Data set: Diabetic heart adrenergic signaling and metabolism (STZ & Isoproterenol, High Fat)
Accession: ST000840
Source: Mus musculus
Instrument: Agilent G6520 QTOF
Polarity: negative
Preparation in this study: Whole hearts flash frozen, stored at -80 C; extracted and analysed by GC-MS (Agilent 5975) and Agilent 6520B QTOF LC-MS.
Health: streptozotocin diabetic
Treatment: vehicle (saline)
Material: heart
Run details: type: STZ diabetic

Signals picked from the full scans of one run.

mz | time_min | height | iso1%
767.515 | 1.51 | 2.9e4 | 28
628.505 | 1.54 | 7.8e3 | 41
766.512 | 1.56 | 6.1e4 | -
774.516 | 1.57 | 4.0e4 | 48
626.505 | 1.61 | 1.9e4 | 44
247.030 | 1.66 | 5.3e3 | 13
556.301 | 1.87 | 2.4e4 | 30
628.306 | 1.89 | 6.4e4 | 35
554.315 | 1.89 | 2.8e4 | 30
578.310 | 1.89 | 1.9e4 | -
530.281 | 1.89 | 1.4e4 | 31
409.219 | 1.89 | 1.2e4 | 22
480.290 | 1.89 | 6.9e3 | -
435.235 | 1.89 | 5.7e3 | 35
626.322 | 1.90 | 8.2e4 | 35
481.217 | 1.90 | 2.4e4 | 29
580.308 | 1.90 | 1.6e4 | 31
437.237 | 1.90 | 1.6e4 | 30
598.292 | 1.90 | 1.5e4 | 39
582.343 | 1.90 | 1.1e4 | 36
627.506 | 1.90 | 1.0e4 | -
416.286 | 1.90 | 6.8e3 | -
507.232 | 1.90 | 5.1e3 | -
602.285 | 1.92 | 5.5e4 | -
604.287 | 1.92 | 3.1e4 | 31
552.289 | 1.92 | 2.0e4 | 36
566.301 | 1.92 | 1.1e4 | 39
513.206 | 1.92 | 7.9e3 | 29
433.220 | 1.92 | 7.7e3 | 27
457.217 | 1.92 | 6.4e3 | -
579.313 | 1.94 | 6.7e3 | -
701.475 | 1.94 | 5.8e3 | 44
157.114 | 1.94 | 5.2e3 | -
415.285 | 1.95 | 2.8e4 | -
995.976 | 1.95 | 2.4e4 | 25
242.165 | 1.95 | 6.9e3 | 22
413.273 | 1.97 | 4.9e4 | 28
309.209 | 1.97 | 4.5e4 | 25
59.010 | 1.97 | 2.9e4 | -
461.272 | 1.97 | 1.9e4 | 31
590.529 | 1.97 | 1.4e4 | 46
305.234 | 1.97 | 7.8e3 | 25
463.285 | 1.97 | 7.8e3 | 41
417.265 | 1.97 | 6.6e3 | -
401.256 | 1.97 | 6.3e3 | -
277.203 | 1.97 | 5.5e3 | -
393.245 | 1.97 | 4.9e3 | -
327.218 | 1.99 | 3.5e4 | 26
389.239 | 1.99 | 1.9e4 | 28
279.220 | 2.00 | 2.3e5 | 19
283.249 | 2.02 | 2.0e4 | 21
311.222 | 2.02 | 6.3e3 | -
618.558 | 2.02 | 6.2e3 | 48
336.312 | 2.04 | 2.1e4 | 29
603.289 | 2.04 | 1.9e4 | -
303.219 | 2.05 | 1.5e4 | 23
285.209 | 2.05 | 1.1e4 | 24
331.249 | 2.05 | 7.9e3 | -
329.234 | 2.07 | 1.9e4 | 25
121.033 | 2.07 | 1.7e4 | 10
445.169 | 2.07 | 8.8e3 | 36
253.205 | 2.07 | 6.3e3 | -
281.235 | 2.09 | 1.5e5 | 20
255.220 | 2.10 | 9.8e4 | 19
405.139 | 2.10 | 9.5e3 | 39
461.337 | 2.10 | 6.5e3 | 35
725.509 | 2.12 | 1.0e4 | 49
223.017 | 2.12 | 8.4e3 | 18
650.547 | 2.12 | 7.4e3 | -
239.048 | 2.12 | 5.8e3 | -
297.034 | 2.12 | 5.8e3 | 31
401.305 | 2.12 | 5.7e3 | -
165.032 | 2.12 | 5.4e3 | -
699.493 | 2.12 | 5.0e3 | -
846.591 | 2.14 | 9.6e3 | 54
766.511 | 2.15 | 1.6e5 | 47
775.519 | 2.15 | 6.9e4 | -
792.527 | 2.15 | 1.1e4 | -
675.457 | 2.15 | 8.0e3 | -
790.519 | 2.15 | 7.8e3 | 52
848.574 | 2.15 | 7.4e3 | 47
626.504 | 2.17 | 5.6e4 | -
822.549 | 2.17 | 5.1e4 | 48
389.230 | 2.17 | 2.3e4 | -
391.241 | 2.17 | 2.2e4 | 25
393.251 | 2.17 | 9.6e3 | 26
796.534 | 2.17 | 9.0e3 | 54
703.481 | 2.19 | 3.8e4 | 48
651.461 | 2.19 | 7.6e3 | -
679.493 | 2.20 | 3.7e4 | 46
682.559 | 2.20 | 2.0e4 | 46
678.501 | 2.20 | 1.8e4 | -
629.463 | 2.24 | 7.3e4 | 37
627.455 | 2.25 | 9.1e4 | 40
659.475 | 2.25 | 6.3e3 | -
709.917 | 2.25 | 5.0e3 | -
731.508 | 2.29 | 4.9e3 | 53
955.940 | 2.30 | 4.2e5 | 20
653.468 | 2.30 | 2.5e5 | 42
655.475 | 2.30 | 1.7e5 | 38
614.505 | 2.30 | 3.0e4 | 41
668.549 | 2.30 | 5.5e3 | 51
642.534 | 2.32 | 2.3e4 | 42
982.957 | 2.32 | 2.1e4 | 20
134.886 | 2.32 | 8.6e3 | -
441.114 | 2.34 | 2.2e4 | 33
119.029 | 2.34 | 1.5e4 | -
640.520 | 2.34 | 1.2e4 | 58
116.921 | 2.34 | 6.5e3 | -
211.068 | 2.34 | 6.2e3 | -
264.148 | 2.35 | 2.3e4 | 21
1171.604 | 2.37 | 1.5e4 | 51
313.084 | 2.37 | 1.3e4 | 15
277.108 | 2.37 | 5.1e3 | -
121.033 | 2.39 | 2.2e4 | -
303.219 | 2.39 | 7.4e3 | 22
514.281 | 2.39 | 5.0e3 | -
626.323 | 2.40 | 7.6e5 | 36
552.289 | 2.40 | 1.1e5 | 34
481.218 | 2.40 | 5.2e4 | -
598.293 | 2.40 | 3.1e4 | 40
566.305 | 2.40 | 2.2e4 | 37
528.288 | 2.40 | 1.8e4 | 34
1193.638 | 2.40 | 1.7e4 | 72
327.218 | 2.40 | 1.7e4 | 24
513.206 | 2.40 | 1.5e4 | -
507.233 | 2.40 | 1.2e4 | -
1048.534 | 2.40 | 1.0e4 | -
457.218 | 2.40 | 9.6e3 | 31
1062.549 | 2.40 | 9.0e3 | 65
483.230 | 2.40 | 8.6e3 | 39
495.210 | 2.40 | 5.3e3 | -
596.279 | 2.40 | 5.3e3 | -
578.321 | 2.42 | 1.4e5 | 31
774.516 | 2.42 | 1.3e5 | -
580.329 | 2.42 | 9.0e4 | 29
504.289 | 2.42 | 2.1e4 | 30
776.523 | 2.42 | 1.9e4 | 22
1121.635 | 2.42 | 1.7e4 | 57
433.218 | 2.42 | 1.6e4 | 29
1149.669 | 2.42 | 1.1e4 | 68
1125.634 | 2.42 | 8.5e3 | 58
1097.606 | 2.42 | 8.3e3 | 59
790.513 | 2.42 | 7.0e3 | 63
990.548 | 2.42 | 6.3e3 | 57
542.307 | 2.42 | 5.6e3 | -
481.286 | 2.43 | 2.2e4 | -
538.329 | 2.43 | 2.1e4 | 29
568.338 | 2.43 | 1.3e4 | 29
506.305 | 2.43 | 1.2e4 | 53
976.536 | 2.43 | 1.1e4 | 53
1004.564 | 2.43 | 9.0e3 | 54
152.986 | 2.43 | 7.6e3 | -
1018.579 | 2.43 | 5.5e3 | 52
459.231 | 2.43 | 5.4e3 | -
576.306 | 2.43 | 5.2e3 | 33
786.502 | 2.43 | 4.9e3 | 46
554.324 | 2.45 | 3.9e5 | 28
582.355 | 2.45 | 3.5e5 | 30
556.306 | 2.45 | 1.1e5 | 28
480.290 | 2.45 | 6.2e4 | -
508.320 | 2.45 | 5.2e4 | 29
409.219 | 2.45 | 4.8e4 | 23
435.233 | 2.45 | 2.0e4 | 30
494.305 | 2.45 | 1.3e4 | 31
540.316 | 2.45 | 1.2e4 | -
1077.665 | 2.45 | 9.9e3 | 57
584.339 | 2.47 | 8.8e4 | 29
530.281 | 2.47 | 6.3e4 | 27
437.249 | 2.47 | 5.1e4 | 23
560.310 | 2.47 | 2.4e4 | 30
463.264 | 2.47 | 1.2e4 | -
932.566 | 2.47 | 1.1e4 | 54
522.336 | 2.47 | 9.7e3 | -
904.535 | 2.47 | 6.4e3 | 51
960.594 | 2.47 | 6.1e3 | 53
1053.628 | 2.48 | 6.7e3 | 54
111.013 | 2.52 | 3.1e4 | 5
498.910 | 2.62 | 9.7e3 | 11
207.058 | 2.75 | 5.0e3 | -
279.025 | 2.77 | 2.0e4 | 13
489.257 | 2.77 | 8.2e3 | 35
302.052 | 2.80 | 5.0e3 | 21
582.214 | 2.82 | 2.6e4 | 30
243.050 | 2.82 | 1.2e4 | 14
1071.509 | 2.85 | 1.3e4 | 61
327.218 | 2.87 | 4.1e4 | 25
546.239 | 2.87 | 7.8e3 | 33
524.258 | 2.88 | 1.2e6 | 32
1049.527 | 2.88 | 6.0e4 | 60
473.263 | 2.90 | 5.6e3 | -
303.218 | 2.90 | 5.6e3 | 22
421.209 | 2.92 | 2.7e5 | 22
1025.526 | 2.92 | 1.2e4 | 58
987.549 | 2.92 | 5.3e3 | 55
500.258 | 2.93 | 1.1e5 | 28
462.280 | 2.93 | 7.1e4 | 26
460.264 | 2.93 | 2.0e4 | 28
121.022 | 2.95 | 8.1e3 | 9
1003.543 | 2.95 | 7.9e3 | 55
1005.559 | 2.97 | 1.4e4 | 52
436.265 | 2.98 | 9.9e4 | 23
368.960 | 2.98 | 2.6e4 | 8
196.027 | 2.98 | 7.7e3 | -
450.277 | 2.98 | 6.4e3 | -
478.274 | 3.00 | 1.0e5 | 25
476.259 | 3.00 | 7.2e4 | 26
281.235 | 3.00 | 9.4e3 | 21
464.295 | 3.02 | 6.5e4 | -
283.250 | 3.02 | 1.4e4 | 21
480.290 | 3.03 | 3.4e5 | 25
452.259 | 3.05 | 1.2e5 | 24
293.165 | 3.05 | 2.7e4 | 16
538.244 | 3.08 | 1.1e4 | 28
309.159 | 3.08 | 8.0e3 | 16
353.189 | 3.10 | 6.1e3 | 21
510.215 | 3.10 | 5.2e3 | 22
265.135 | 3.16 | 6.2e4 | 15
287.147 | 3.16 | 5.6e3 | -
339.184 | 3.18 | 6.0e4 | 20
134.039 | 3.21 | 1.4e4 | 10
325.169 | 3.25 | 2.9e5 | 20
207.127 | 3.25 | 9.3e3 | 19
465.288 | 3.26 | 3.1e4 | 32
980.985 | 3.26 | 2.4e4 | -
183.002 | 3.26 | 1.2e4 | -
311.154 | 3.31 | 2.8e5 | 19
309.132 | 3.31 | 5.1e3 | -
405.139 | 3.36 | 7.5e3 | -
390.251 | 3.40 | 2.1e4 | 24
979.983 | 3.41 | 1.1e5 | -
297.139 | 3.41 | 9.0e4 | 18
865.503 | 3.43 | 3.0e4 | 80
388.234 | 3.45 | 9.9e3 | 24
900.543 | 3.45 | 5.8e3 | -
888.544 | 3.46 | 5.9e4 | 55
407.278 | 3.46 | 2.6e4 | 31
864.505 | 3.48 | 4.6e4 | -
386.220 | 3.48 | 1.8e4 | 25
814.508 | 3.50 | 7.8e3 | 65
867.502 | 3.51 | 1.2e4 | -
362.221 | 3.51 | 7.6e3 | -
409.291 | 3.51 | 5.5e3 | 31
860.514 | 3.51 | 5.0e3 | -
157.028 | 3.60 | 7.7e3 | 7
355.249 | 3.65 | 3.2e4 | 27
357.264 | 3.68 | 2.2e4 | 26
131.083 | 3.68 | 8.4e3 | 12
364.198 | 3.70 | 7.6e3 | -
409.220 | 3.70 | 5.2e3 | 34
327.219 | 3.73 | 4.9e6 | 25
130.080 | 3.73 | 1.1e5 | -
365.199 | 3.73 | 1.5e4 | 27
1156.758 | 3.73 | 1.4e4 | 75
285.242 | 3.73 | 6.6e3 | 18
359.279 | 3.73 | 5.7e3 | 30
507.277 | 3.74 | 1.1e5 | 31
363.195 | 3.74 | 3.2e4 | -
385.178 | 3.74 | 9.5e3 | -
325.200 | 3.74 | 7.3e3 | -
191.170 | 3.74 | 5.5e3 | -
329.234 | 3.76 | 1.6e6 | 24
817.476 | 3.76 | 3.4e4 | 51
387.185 | 3.76 | 5.0e3 | -
331.249 | 3.78 | 2.7e5 | 22
509.291 | 3.78 | 3.0e4 | 28
511.305 | 3.78 | 5.3e3 | 33
602.425 | 3.78 | 5.1e3 | -
333.262 | 3.81 | 1.9e4 | 19
310.137 | 3.81 | 1.1e4 | -
317.233 | 3.81 | 5.9e3 | 35
1132.759 | 3.83 | 7.2e3 | 77
315.218 | 3.84 | 1.5e4 | 25
303.220 | 3.88 | 2.0e6 | 23
484.282 | 3.88 | 1.2e4 | -
335.281 | 3.88 | 9.6e3 | 29
259.231 | 3.88 | 5.3e3 | -
305.235 | 3.89 | 4.6e5 | 20
307.251 | 3.91 | 1.6e5 | 22
485.292 | 3.91 | 7.6e3 | -
483.278 | 3.93 | 4.0e4 | -
361.219 | 3.93 | 5.5e3 | -
143.027 | 3.93 | 5.1e3 | -
605.441 | 3.94 | 7.6e3 | 38
301.205 | 3.96 | 2.9e5 | 22
339.193 | 3.96 | 8.9e3 | 23
481.266 | 3.96 | 7.1e3 | 33
309.267 | 3.98 | 2.8e5 | 22
215.022 | 3.98 | 8.6e4 | -
793.497 | 3.98 | 1.6e4 | 53
59.010 | 3.98 | 7.8e3 | -
295.251 | 3.99 | 3.3e4 | 22
604.440 | 3.99 | 1.3e4 | -
293.235 | 4.01 | 1.1e4 | 30
1108.761 | 4.03 | 2.4e4 | 74
281.236 | 4.04 | 5.2e6 | 20
89.019 | 4.04 | 1.6e4 | -
816.505 | 4.04 | 7.2e3 | -
574.430 | 4.04 | 7.2e3 | 46
1112.788 | 4.04 | 6.9e3 | 58
461.294 | 4.06 | 3.9e4 | 27
217.020 | 4.06 | 3.1e4 | 8
181.062 | 4.06 | 1.1e4 | -
368.097 | 4.06 | 9.0e3 | -
583.449 | 4.06 | 8.7e3 | 42
323.281 | 4.06 | 6.1e3 | -
377.220 | 4.06 | 5.6e3 | 32
742.514 | 4.08 | 4.2e4 | 47
784.466 | 4.08 | 5.8e3 | -
585.465 | 4.08 | 5.1e3 | 41
179.047 | 4.09 | 7.7e4 | -
804.528 | 4.09 | 1.0e4 | 53
216.026 | 4.09 | 6.4e3 | -
337.179 | 4.09 | 5.3e3 | 31
279.222 | 4.11 | 1.3e7 | 24
459.279 | 4.11 | 1.2e5 | 26
776.530 | 4.11 | 2.2e4 | 48
581.435 | 4.11 | 1.3e4 | 40
375.207 | 4.11 | 1.1e4 | 25
161.037 | 4.11 | 6.9e3 | -
981.770 | 4.11 | 6.9e3 | 66
1062.773 | 4.11 | 6.7e3 | 49
367.091 | 4.13 | 5.5e4 | -
793.521 | 4.13 | 1.4e4 | -
366.094 | 4.13 | 1.4e4 | -
463.309 | 4.13 | 1.2e4 | 35
315.198 | 4.13 | 8.7e3 | -
369.104 | 4.13 | 6.6e3 | -
1066.808 | 4.13 | 5.4e3 | -
283.252 | 4.14 | 2.0e6 | 21
769.478 | 4.14 | 6.8e4 | 46
750.519 | 4.14 | 2.7e4 | 47
180.050 | 4.14 | 5.6e3 | -
1084.762 | 4.16 | 3.1e4 | 72
297.265 | 4.16 | 2.5e4 | -
820.498 | 4.16 | 5.5e3 | 35
277.206 | 4.18 | 1.0e6 | 20
269.237 | 4.18 | 8.9e4 | 18
267.221 | 4.18 | 4.6e4 | 19
337.297 | 4.18 | 4.0e4 | 27
792.528 | 4.18 | 2.3e4 | -
457.264 | 4.18 | 7.5e3 | 33
275.189 | 4.19 | 2.6e4 | 23
255.222 | 4.21 | 5.2e6 | 18
1060.762 | 4.21 | 1.8e4 | 68
435.280 | 4.21 | 1.5e4 | 30
265.206 | 4.21 | 1.3e4 | 24
819.491 | 4.21 | 1.0e4 | -
351.208 | 4.21 | 9.2e3 | 24
253.206 | 4.23 | 3.8e5 | 17
172.982 | 4.23 | 1.6e4 | -
321.031 | 4.23 | 1.3e4 | 21
1176.200 | 4.23 | 1.1e4 | 37
241.206 | 4.26 | 9.3e4 | 16
343.214 | 4.26 | 1.8e4 | 27
251.190 | 4.28 | 1.7e5 | 19
295.217 | 4.28 | 3.1e4 | 25
555.253 | 4.28 | 2.1e4 | 30
345.229 | 4.28 | 5.1e3 | 26
311.282 | 4.29 | 4.1e4 | 24
249.175 | 4.29 | 3.3e4 | 18
296.122 | 4.29 | 3.1e4 | 15
239.190 | 4.29 | 1.1e4 | 20
113.018 | 4.31 | 1.5e4 | 9
247.159 | 4.31 | 7.6e3 | 19
293.200 | 4.33 | 1.6e4 | 21
227.191 | 4.36 | 2.3e5 | 15
405.140 | 4.36 | 8.3e3 | -
319.215 | 4.37 | 1.6e4 | 22
116.065 | 4.39 | 4.7e5 | -
225.175 | 4.39 | 3.4e4 | 16
509.270 | 4.39 | 2.6e4 | 27
351.312 | 4.39 | 7.0e3 | 30
188.977 | 4.41 | 1.8e4 | -
511.285 | 4.41 | 9.7e3 | -
269.210 | 4.41 | 7.0e3 | -
166.020 | 4.44 | 7.3e3 | -
921.604 | 4.44 | 6.5e3 | 67
309.195 | 4.44 | 6.0e3 | -
317.199 | 4.44 | 5.2e3 | 28
117.068 | 4.46 | 2.8e4 | -
267.186 | 4.46 | 1.6e4 | 19
325.297 | 4.46 | 6.2e3 | 28
507.255 | 4.47 | 2.2e4 | 29
213.176 | 4.47 | 7.5e3 | 19
223.160 | 4.49 | 3.4e4 | 17
310.113 | 4.49 | 3.4e4 | 14
130.055 | 4.52 | 6.7e4 | 6
88.035 | 4.59 | 5.5e4 | -
483.255 | 4.59 | 3.0e4 | -
243.184 | 4.62 | 5.8e3 | 19
484.259 | 4.64 | 7.4e3 | 22
199.160 | 4.67 | 1.9e4 | 14
297.230 | 4.67 | 1.2e4 | 21
295.215 | 4.69 | 3.3e4 | -
241.171 | 4.71 | 1.1e4 | 18
164.063 | 4.77 | 3.2e4 | 10
365.327 | 4.77 | 1.6e4 | 30
197.145 | 4.77 | 5.4e3 | 15
135.023 | 4.79 | 1.3e5 | 7
